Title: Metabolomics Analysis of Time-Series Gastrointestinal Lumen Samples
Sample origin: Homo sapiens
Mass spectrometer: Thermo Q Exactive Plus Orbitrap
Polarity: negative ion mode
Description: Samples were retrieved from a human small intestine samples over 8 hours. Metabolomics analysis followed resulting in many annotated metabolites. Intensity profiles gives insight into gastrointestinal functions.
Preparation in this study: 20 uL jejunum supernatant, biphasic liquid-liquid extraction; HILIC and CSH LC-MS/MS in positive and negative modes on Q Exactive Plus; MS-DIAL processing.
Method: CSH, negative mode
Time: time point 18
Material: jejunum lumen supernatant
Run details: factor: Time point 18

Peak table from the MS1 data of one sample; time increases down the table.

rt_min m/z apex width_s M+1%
12.46 317.976 1.3e5 5 -
12.46 316.978 6.3e4 3 -
12.47 337.235 3.3e5 39 -
12.47 135.034 2.2e5 2 -
12.47 141.009 1.8e5 2 -
12.47 239.126 1.8e5 5 -
12.47 339.199 1.8e5 2 -
12.47 119.945 1.6e5 5 -
12.47 393.170 1.6e5 3 -
12.47 141.047 1.6e5 6 -
12.47 326.187 1.5e5 7 -
12.47 115.075 1.4e5 6 -
12.47 417.304 1.1e5 8 -
12.47 419.238 6.7e4 3 -
12.48 213.925 4.4e5 24 -
12.48 324.018 1.2e5 15 -
12.48 421.298 7.2e4 19 -
12.48 297.242 1.3e5 7 -
12.48 413.002 6.5e4 5 -
12.49 123.007 1.3e5 2 -
12.50 304.995 6.6e4 19 -
12.50 341.126 6.4e4 5 -
12.51 233.154 1.6e5 7 -
12.51 309.170 6.6e4 10 -
12.52 322.021 3.1e5 21 -
12.52 137.025 1.2e5 3 -
12.52 187.096 1.1e5 24 -
12.53 263.949 3.6e5 17 -
12.53 411.287 2.3e5 16 -
12.53 143.990 1.9e5 12 -
12.53 282.975 1.5e5 7 -
12.53 427.018 1.2e5 2 -
12.53 547.421 1.2e5 6 -
12.53 136.015 1.1e5 8 -
12.53 213.137 1.0e5 5 -
12.55 196.024 1.9e5 7 -
12.55 137.026 2.1e5 3 -
12.55 158.081 7.0e4 12 -
12.56 280.978 4.3e5 44 -
12.56 435.330 1.2e5 4 -
12.56 146.023 6.6e4 8 -
12.57 185.117 7.1e4 9 -
12.57 262.067 6.6e4 12 -
12.58 324.921 1.3e5 4 -
12.58 151.039 1.8e5 4 -
12.58 268.116 1.4e5 8 -
12.58 236.104 1.2e5 4 -
12.58 199.044 1.2e5 3 -
12.58 446.981 6.3e4 7 -
12.59 171.101 5.5e5 41 -
12.59 365.266 3.3e5 36 -
12.59 270.942 3.2e5 7 -
12.59 138.018 1.6e5 6 -
12.59 344.135 1.4e5 2 -
12.59 212.931 1.3e5 13 -
12.59 334.106 1.2e5 13 -
12.59 269.248 1.2e5 8 -
12.59 461.365 1.2e5 8 -
12.59 212.103 1.2e5 7 -
12.59 441.280 1.1e5 3 -
12.59 511.016 1.1e5 5 -
12.59 340.933 1.1e5 8 -
12.59 207.138 1.1e5 4 -
12.59 409.305 1.1e5 26 -
12.59 373.313 1.0e5 18 -
12.59 366.992 6.8e4 2 -
12.59 234.134 6.5e4 7 -
12.59 279.232 6.3e4 3 -
12.60 116.971 6.6e5 22 -
12.60 118.028 3.1e5 31 -
12.60 135.034 2.5e5 15 -
12.60 140.986 2.5e5 4 -
12.60 287.968 1.6e5 3 -
12.60 241.019 1.4e5 4 -
12.60 141.007 9.1e4 4 -
12.60 215.081 9.0e4 13 -
12.60 220.118 6.8e4 3 -
12.61 265.946 1.6e5 4 -
12.61 406.923 1.1e5 12 -
12.62 198.974 1.9e5 12 -
12.62 212.926 1.8e5 12 -
12.62 350.962 1.4e5 5 -
12.62 211.224 1.2e5 4 -
12.62 211.227 1.6e5 8 -
12.62 232.169 1.6e5 5 -
12.63 212.052 1.6e5 11 -
12.63 338.936 1.5e5 7 -
12.63 435.330 1.3e5 4 -
12.64 131.070 1.6e5 5 -
12.64 203.031 1.1e5 3 -
12.64 420.939 6.9e4 9 -
12.65 136.990 2.3e5 23 -
12.65 266.962 2.1e5 8 -
12.65 213.020 1.4e5 13 -
12.65 287.114 1.2e5 6 -
12.65 334.949 2.3e5 4 -
12.65 143.990 1.9e5 3 -
12.65 198.047 1.3e5 7 -
12.65 119.024 1.1e5 4 -
12.65 158.081 6.5e4 3 -
12.66 183.032 1.6e5 4 -
12.67 329.039 1.5e5 2 -
12.67 305.986 1.4e5 2 -
12.67 370.033 1.4e5 11 -
12.67 187.132 1.1e5 3 -
12.67 252.946 6.7e4 4 -
12.68 115.919 5.6e5 4 -
12.68 346.065 5.4e5 10 -
12.68 145.086 4.1e5 5 -
12.68 173.117 3.3e5 15 -
12.68 134.046 3.3e5 4 -
12.68 416.952 1.9e5 4 -
12.68 137.026 1.8e5 7 -
12.68 240.977 1.8e5 6 -
12.68 212.100 1.8e5 16 -
12.68 245.983 1.6e5 6 -
12.68 383.173 1.4e5 3 -
12.68 257.051 1.3e5 2 -
12.69 155.000 4.7e5 2 -
12.69 215.004 4.7e5 3 -
12.69 272.095 4.1e5 3 -
12.69 273.978 2.6e5 4 -
12.69 285.999 2.1e5 3 -
12.69 341.126 1.3e5 4 -
12.69 189.112 1.2e5 4 -
12.70 321.017 4.4e5 2 -
12.70 348.965 4.3e5 38 -
12.70 171.026 4.1e5 2 -
12.70 262.975 4.1e5 1 -
12.70 194.987 3.9e5 3 -
12.70 294.986 3.9e5 6 -
12.70 494.968 3.7e5 1 -
12.70 154.995 3.3e5 4 -
12.70 430.968 3.1e5 4 -
12.70 254.960 2.5e5 2 -
12.70 330.962 2.2e5 1 -
12.70 125.042 1.9e5 5 -
12.70 332.050 1.8e5 3 -
12.70 258.079 1.5e5 3 -
12.70 185.042 1.3e5 5 -
12.70 446.027 6.6e5 4 -
12.70 317.976 6.6e5 2 -
12.70 362.981 5.9e5 16 -
12.70 448.996 5.4e5 1 -
12.70 226.090 5.1e5 37 -
12.70 256.082 4.8e5 4 -
12.70 526.987 4.6e5 2 -
12.70 444.983 4.4e5 3 -
12.70 269.088 4.0e5 5 -
12.70 176.959 4.0e5 4 -
12.70 485.022 3.9e5 2 -
12.70 512.971 3.3e5 2 -
12.70 564.988 2.9e5 2 -
12.70 364.978 2.7e5 2 -
12.70 351.083 2.4e5 2 -
12.70 482.984 1.9e5 4 -
12.71 675.023 6.5e5 2 -
12.71 495.005 6.3e5 2 -
12.71 577.008 6.1e5 2 -
12.71 579.003 5.9e5 4 -
12.71 661.007 5.7e5 2 -
12.71 398.982 5.2e5 3 -
12.71 642.980 5.1e5 2 -
12.71 480.986 4.6e5 2 -
12.71 656.996 4.5e5 1 -
12.71 562.989 3.7e5 2 -
12.71 202.986 3.4e5 4 -
12.71 414.998 7.4e4 4 -
12.71 263.012 7.2e5 3 -
12.71 330.999 6.9e5 2 -
12.71 497.001 5.9e5 2 -
12.71 492.989 5.2e5 2 -
12.71 316.978 4.7e5 2 -
12.71 574.992 4.1e5 2 -
12.71 410.986 4.0e5 2 -
12.71 560.977 3.9e5 2 -
12.71 181.008 3.4e5 2 -
12.71 218.005 2.9e5 3 -
12.71 347.010 2.7e5 3 -
12.71 248.996 1.4e5 2 -
12.71 429.014 1.3e5 3 -
12.71 318.973 1.1e5 4 -
12.71 384.966 1.0e5 2 -
12.72 240.105 2.1e5 6 -
12.73 344.135 4.4e5 5 -
12.73 114.935 3.6e5 5 -
12.74 123.901 2.0e5 2 -
12.74 262.020 1.5e5 3 -
12.74 302.088 1.4e5 2 -
12.74 469.008 6.6e4 2 -
12.74 186.038 2.3e5 2 -
12.74 116.933 2.3e5 8 -
12.76 143.990 1.8e5 5 -
12.76 266.011 1.0e5 2 -
12.77 410.986 2.1e5 4 -
12.77 211.226 1.7e5 3 -
12.77 144.026 9.4e4 5 -
12.78 146.964 6.2e5 8 -
12.78 215.082 1.1e5 2 -
12.79 157.969 1.7e5 11 -
